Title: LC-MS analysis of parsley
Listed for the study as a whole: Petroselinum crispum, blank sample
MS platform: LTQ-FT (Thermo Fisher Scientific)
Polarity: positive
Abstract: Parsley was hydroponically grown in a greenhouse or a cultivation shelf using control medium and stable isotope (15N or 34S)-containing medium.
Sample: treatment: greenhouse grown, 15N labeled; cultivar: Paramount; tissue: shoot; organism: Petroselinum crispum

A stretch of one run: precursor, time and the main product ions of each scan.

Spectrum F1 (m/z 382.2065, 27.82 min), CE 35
mz,intensity
252.985,100
235.053,36
307.154,8
365.038,7
217.002,6

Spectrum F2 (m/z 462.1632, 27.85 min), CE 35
mz,intensity
426.175,100
426.833,56
444.702,32
193.047,24
250.933,21
207.121,16
408.932,13
179.022,10
408.286,9
265.004,9
179.868,8
329.163,8
416.865,8
298.173,7
412.029,6
208.896,6
194.086,5
346.224,5

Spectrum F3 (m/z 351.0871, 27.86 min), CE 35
mz,intensity
189.000,100
171.001,12

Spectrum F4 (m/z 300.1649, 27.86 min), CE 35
mz,intensity
286.104,100
283.028,41
121.027,24
139.038,22
247.155,10
255.108,9
121.997,7
287.150,6
283.825,4
259.187,3
213.018,3
265.219,3
256.788,3
273.268,3
163.057,3
205.210,2
210.816,2
159.015,2

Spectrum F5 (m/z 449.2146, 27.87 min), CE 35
mz,intensity
166.989,100
263.202,30
391.267,12
431.320,4
403.037,4

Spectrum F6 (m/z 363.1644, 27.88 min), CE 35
mz,intensity
273.002,100
345.217,71
317.236,36
201.059,35
297.086,33
327.191,29
232.901,13
303.089,12
281.197,10
334.172,10
217.086,9
241.265,8
236.224,8
195.133,7
335.039,6
322.145,6
191.018,5
301.208,5

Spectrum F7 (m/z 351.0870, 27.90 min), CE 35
mz,intensity
188.938,100
170.933,13

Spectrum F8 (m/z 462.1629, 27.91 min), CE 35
mz,intensity
426.853,100
207.087,41
426.007,41
192.941,36
444.264,31
445.106,18
250.972,16
376.271,15
208.061,13
416.379,12
208.969,11
246.990,11
424.092,11
446.313,10
179.160,9
312.287,8
225.088,7
191.013,7

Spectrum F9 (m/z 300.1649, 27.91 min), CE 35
mz,intensity
286.030,100
283.093,39
139.027,38
120.944,12
247.153,8
287.137,8
122.020,6
239.113,4
259.255,4
123.128,4
273.127,3
255.082,3
292.182,3
228.194,3
175.153,2
163.095,2

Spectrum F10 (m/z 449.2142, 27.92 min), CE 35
mz,intensity
167.023,100
263.158,24
391.163,11
287.298,6
431.239,5

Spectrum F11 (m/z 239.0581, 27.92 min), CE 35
mz,intensity
220.985,100
132.967,6
101.032,5
82.982,2
193.044,2

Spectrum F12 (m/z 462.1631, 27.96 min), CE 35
mz,intensity
426.143,100
426.894,45
192.909,18
207.145,15
418.391,11
299.041,11
408.797,9
416.198,8
424.294,8
300.055,7
376.378,6
313.152,6
194.174,6
443.756,5
191.005,5
311.177,4
251.028,4
179.082,4

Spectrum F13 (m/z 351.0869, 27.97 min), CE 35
mz,intensity
188.975,100
170.963,14

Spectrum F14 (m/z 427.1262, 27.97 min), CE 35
mz,intensity
351.189,100
361.970,63
409.191,57
408.463,28
297.070,24
265.122,21
391.208,13
381.142,13
383.257,10
247.153,9
131.034,9
415.128,8
418.379,8
396.973,7
310.221,7
324.860,7
147.067,7
203.112,7

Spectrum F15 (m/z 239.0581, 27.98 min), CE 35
mz,intensity
220.998,100
132.923,6
100.997,5

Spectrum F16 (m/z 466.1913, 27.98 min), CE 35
mz,intensity
291.092,100
316.815,58
287.175,44
448.352,35
377.786,23
422.198,22
335.893,20
430.665,20
369.261,19
250.784,18
333.083,15
294.975,13
413.438,12
312.329,12
314.230,12
315.140,11
350.096,11
195.076,10

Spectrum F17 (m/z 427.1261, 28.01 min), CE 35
mz,intensity
351.135,100
408.928,71
361.981,46
265.053,40
381.113,32
390.067,23
418.045,21
297.162,18
409.787,15
246.994,10
327.059,9
334.959,9
178.843,9
389.020,9
219.175,9
245.277,9
215.215,9
362.824,8

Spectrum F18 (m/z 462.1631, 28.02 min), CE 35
mz,intensity
365.267,100
445.037,50
331.225,38
427.105,32
426.241,20
315.229,19
233.227,19
427.980,16
166.970,14
341.162,13
375.109,10
417.306,9
301.128,8
366.313,7
419.041,7
457.016,7
362.856,6
284.131,6

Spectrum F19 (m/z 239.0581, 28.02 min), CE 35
mz,intensity
221.000,100
132.977,5
100.953,5

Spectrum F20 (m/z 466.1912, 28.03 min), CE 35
mz,intensity
291.115,100
422.051,44
413.086,36
454.503,34
317.067,34
333.948,33
376.027,31
286.963,29
378.256,29
448.085,25
250.875,19
420.127,18
448.741,14
268.944,13
305.304,13
258.797,13
233.003,12
295.076,12

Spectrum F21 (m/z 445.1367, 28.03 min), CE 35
mz,intensity
427.292,100
345.079,73
283.168,72
409.200,59
305.190,33
383.272,22
287.050,21
216.248,19
343.783,19
387.922,17
161.124,16
315.064,15
322.970,15
312.733,12
195.006,12
197.013,12
253.189,12
301.313,11

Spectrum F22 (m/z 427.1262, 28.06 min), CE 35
mz,intensity
409.152,100
351.123,82
362.137,52
390.971,46
293.336,15
246.900,14
297.282,12
408.206,12
324.092,12
265.143,9
381.940,9
387.772,9
378.327,8
397.291,8
383.289,8
337.270,7
251.021,7
305.205,6

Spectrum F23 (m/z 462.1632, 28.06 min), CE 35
mz,intensity
365.228,100
445.127,92
427.500,84
301.032,35
331.185,34
426.512,32
417.109,25
419.357,23
167.110,22
315.093,15
409.248,14
249.068,14
345.069,13
329.187,12
193.027,10
287.172,9
251.826,8
132.948,8

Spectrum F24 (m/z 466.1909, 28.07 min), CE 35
mz,intensity
291.073,100
378.185,56
316.921,49
304.233,44
295.144,35
389.373,34
287.920,34
457.097,34
448.147,34
154.956,27
323.008,26
430.487,24
427.471,23
369.177,23
290.048,21
377.217,20
160.953,19
275.196,18

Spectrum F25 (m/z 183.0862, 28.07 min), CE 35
mz,intensity
164.949,100
147.057,56
129.031,11
141.940,8
68.920,4
110.995,3
137.010,3
109.053,2
98.967,2
155.021,2

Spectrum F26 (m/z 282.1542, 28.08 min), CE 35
mz,intensity
264.054,100
199.918,41
265.047,37
219.158,29
218.127,22
268.188,22
237.048,22
102.983,20
190.029,16
239.288,15
165.156,12
265.972,12
239.951,12
245.824,9
236.168,8
94.947,8
267.122,6
229.211,6

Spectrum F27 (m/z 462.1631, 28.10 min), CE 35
mz,intensity
445.211,100
365.166,95
427.445,78
331.224,53
426.736,47
300.935,37
315.203,29
219.180,29
340.882,27
416.476,26
376.281,24
409.042,22
329.250,21
213.160,18
446.162,16
417.217,16
286.961,13
178.930,12

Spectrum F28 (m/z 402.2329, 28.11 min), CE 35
mz,intensity
195.047,100
133.046,3

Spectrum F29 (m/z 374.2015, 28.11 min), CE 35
mz,intensity
195.079,100
356.971,27
356.223,11
316.121,3

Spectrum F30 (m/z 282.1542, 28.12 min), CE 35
mz,intensity
264.164,100
102.975,50
229.014,38
199.805,34
273.216,33
264.998,30
246.190,27
235.952,24
202.110,23
253.957,20
193.010,17
259.207,16
202.895,12
161.062,12
219.026,10
221.968,9
165.005,8
167.103,7
